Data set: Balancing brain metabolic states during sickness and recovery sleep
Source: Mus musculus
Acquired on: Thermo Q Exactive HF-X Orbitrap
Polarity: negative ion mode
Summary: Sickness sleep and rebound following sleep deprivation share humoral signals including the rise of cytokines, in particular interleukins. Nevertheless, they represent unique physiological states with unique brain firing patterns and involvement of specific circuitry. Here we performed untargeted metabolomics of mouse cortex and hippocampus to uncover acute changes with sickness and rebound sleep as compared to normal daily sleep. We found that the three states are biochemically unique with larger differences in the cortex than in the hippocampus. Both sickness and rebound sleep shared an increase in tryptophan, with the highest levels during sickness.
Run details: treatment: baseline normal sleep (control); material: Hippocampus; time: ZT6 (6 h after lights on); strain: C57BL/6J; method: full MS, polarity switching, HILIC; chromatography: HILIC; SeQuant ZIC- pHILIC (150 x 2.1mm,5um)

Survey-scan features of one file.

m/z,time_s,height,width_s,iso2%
91.0301,1437,8.2e5,5,-
175.0624,1437,8.2e5,7,-
136.0515,1437,8.1e5,5,-
177.0781,1437,7.8e5,5,-
150.0672,1437,7.7e5,5,-
118.0410,1437,7.2e5,5,-
122.0359,1437,7.0e5,5,-
159.0676,1437,6.4e5,9,-
186.0784,1437,6.0e5,8,-
124.0515,1437,5.8e5,5,-
130.0409,1437,5.7e5,5,-
149.0467,1437,5.7e5,5,-
135.0676,1437,5.5e5,5,-
162.0673,1437,5.2e5,5,-
105.0458,1437,4.9e5,5,-
107.0443,1437,4.7e5,5,-
110.0359,1437,3.9e5,5,-
173.0828,1437,3.7e5,6,-
144.0566,1437,3.6e5,8,-
146.0723,1437,3.6e5,5,-
108.0203,1437,3.6e5,7,-
107.0250,1437,3.6e5,5,-
138.0672,1437,3.5e5,5,-
187.0620,1437,3.4e5,5,-
161.0463,1437,3.2e5,5,-
108.0566,1437,3.0e5,5,-
135.9450,1440,7.3e5,39,-
157.1233,1441,4.4e6,24,-
121.0294,1441,4.3e6,11,-
75.0087,1441,3.7e5,86,-
87.0451,1442,3.8e6,10,-
82.0410,1444,3.1e5,7,-
87.0451,1445,3.5e6,5,-
143.1076,1445,3.4e6,27,-
73.0295,1447,2.2e6,27,-
166.9936,1447,1.3e6,16,-
158.1266,1447,4.6e5,50,-
123.0216,1447,4.3e5,10,-
89.0244,1448,1.5e6,26,-
85.0295,1448,8.0e5,29,-
166.9936,1452,1.5e6,13,-
107.0362,1452,5.8e5,5,-
132.0566,1452,5.1e5,5,-
120.0566,1452,3.6e5,5,-
93.0345,1453,3.9e6,10,-
138.0196,1453,3.6e6,26,-
112.9855,1453,8.0e5,8,-
123.0215,1453,4.6e5,5,-
101.0607,1457,4.6e6,5,-
115.0400,1458,8.9e5,10,-
157.1233,1459,4.4e6,19,-
143.1076,1459,3.3e6,5,-
89.0244,1459,1.4e6,29,-
151.0400,1459,6.7e5,25,-
121.0293,1461,4.1e6,7,-
138.0196,1461,3.5e6,10,-
143.1076,1463,3.1e6,6,-
106.0410,1465,4.5e6,3,1
107.0362,1465,1.8e6,3,-
109.0406,1465,1.5e6,5,-
132.0566,1465,1.0e6,3,-
163.0623,1465,9.6e5,5,-
121.0518,1465,7.9e5,3,-
136.0515,1465,6.9e5,5,-
148.0516,1465,6.7e5,5,-
82.0410,1465,6.3e5,5,-
145.0519,1465,6.0e5,7,-
124.0515,1465,5.4e5,5,-
101.0243,1465,5.4e5,9,-
134.0359,1465,5.2e5,3,-
122.0359,1465,5.1e5,5,-
133.0519,1465,4.4e5,6,-
120.0566,1465,4.1e5,5,-
150.0672,1465,3.8e5,5,-
147.0676,1465,3.8e5,7,-
177.0781,1465,3.6e5,7,-
110.0359,1465,3.5e5,5,-
138.0671,1465,3.1e5,5,-
159.0669,1465,3.1e5,5,-
135.9450,1466,6.5e5,5,-
101.0607,1467,4.3e6,5,-
93.0346,1467,3.4e6,8,-
73.0295,1467,2.1e6,7,-
166.9936,1467,1.3e6,8,-
123.0215,1467,4.4e5,13,-
138.0196,1468,3.6e6,7,-
143.1076,1468,3.3e6,6,-
255.2329,1468,2.8e6,6,-
84.0090,1468,1.1e6,71,-
93.0345,1469,3.8e6,8,-
87.0451,1469,3.6e6,5,-
106.0410,1469,2.1e6,6,-
166.9936,1471,1.4e6,14,-
135.9450,1471,7.4e5,9,-
174.0407,1474,1.5e6,36,-
73.0295,1475,2.2e6,11,-
101.0608,1476,4.2e6,5,-
87.0451,1476,3.5e6,6,-
143.1076,1476,3.1e6,6,-
151.0400,1476,7.1e5,21,-
123.0216,1476,4.3e5,9,-
138.0196,1479,3.5e6,11,-
157.1233,1482,4.3e6,27,-
93.0345,1482,3.9e6,16,-
85.0295,1483,8.1e5,71,-
76.9700,1483,3.5e5,10,-
96.9696,1484,1.4e6,25,-
87.0451,1485,3.6e6,25,-
132.0566,1485,3.9e5,7,-
138.0196,1487,3.6e6,13,-
143.1076,1487,3.2e6,8,-
129.0920,1487,2.5e6,23,-
121.0294,1488,4.3e6,54,-
96.9696,1488,1.3e6,6,-
105.0556,1488,5.1e5,16,-
83.0251,1491,1.2e6,5,-
112.9855,1491,8.4e5,9,-
91.0300,1491,7.0e5,3,-
82.0410,1491,5.3e5,5,-
132.0566,1491,4.6e5,5,-
136.0515,1491,3.9e5,5,-
145.0519,1491,3.8e5,13,-
148.0515,1491,3.2e5,5,-
111.0563,1491,3.2e5,5,-
120.0566,1491,3.0e5,5,-
129.0920,1492,2.5e6,11,-
143.1076,1493,3.3e6,8,-
89.0244,1493,1.6e6,70,-
105.0556,1493,5.7e5,64,-
151.0399,1496,6.2e5,5,-
115.0764,1497,4.6e6,8,-
121.0295,1497,4.0e6,8,-
87.0451,1499,3.7e6,27,-
112.9855,1500,7.6e5,10,-
151.0400,1500,7.1e5,8,-
138.0196,1502,3.7e6,21,-
93.0345,1504,3.7e6,6,-
129.0920,1504,2.5e6,16,-
102.0560,1506,3.7e5,253,-
143.1076,1507,3.2e6,13,-
76.9700,1508,3.5e5,29,-
112.9855,1510,7.3e5,9,-
151.0400,1511,6.4e5,8,-
123.0216,1511,4.7e5,52,-
106.0410,1512,4.5e6,5,-
135.9450,1512,7.2e5,41,-
107.0363,1512,6.3e5,5,-
91.0301,1512,5.4e5,5,-
73.0295,1513,2.1e6,31,-
101.0243,1513,5.5e5,50,-
121.0294,1514,4.3e6,7,-
93.0345,1514,3.9e6,11,-
91.0301,1515,5.7e5,9,-
101.0607,1520,4.5e6,34,-
121.0294,1520,4.1e6,16,-
93.0345,1520,3.8e6,8,-
106.0410,1520,3.7e6,5,-
143.1076,1520,3.2e6,13,-
87.0451,1521,3.5e6,9,-
255.2329,1521,3.0e6,74,-
138.0196,1523,3.5e6,17,-
87.0451,1524,3.5e6,9,-
101.0607,1526,4.5e6,11,-
166.9936,1526,1.2e6,46,-
112.9855,1531,8.0e5,11,-
117.0192,1531,3.7e5,72,-
93.0345,1532,3.7e6,21,-
87.0451,1532,3.5e6,9,-
166.9936,1536,1.2e6,18,-
109.0406,1536,1.1e6,9,-
107.0362,1536,7.7e5,5,-
91.0301,1536,7.5e5,5,-
132.0566,1536,5.3e5,5,-
120.0566,1536,4.1e5,5,-
145.0519,1536,3.9e5,5,-
163.0624,1536,3.9e5,5,-
136.0515,1536,3.7e5,5,-
148.0515,1536,3.4e5,5,-
121.0518,1536,3.1e5,5,-
133.0519,1536,3.0e5,5,-
112.9855,1537,8.0e5,8,-
123.0215,1539,4.7e5,9,-
101.0607,1540,4.4e6,5,-
138.0196,1540,3.6e6,13,-
87.0451,1540,3.5e6,5,-
143.1076,1540,3.3e6,17,-
129.0920,1540,2.6e6,37,-
101.0243,1540,5.5e5,37,-
93.0345,1544,3.8e6,14,-
87.0451,1544,3.6e6,11,-
101.0607,1545,4.3e6,23,-
143.1076,1548,3.1e6,13,-
138.0196,1550,3.5e6,7,-
112.9855,1550,7.7e5,15,-
106.0410,1554,3.8e6,10,-
107.0362,1554,5.2e5,10,-
91.0301,1554,5.2e5,10,-
132.0566,1554,4.1e5,9,-
121.0294,1555,4.2e6,7,-
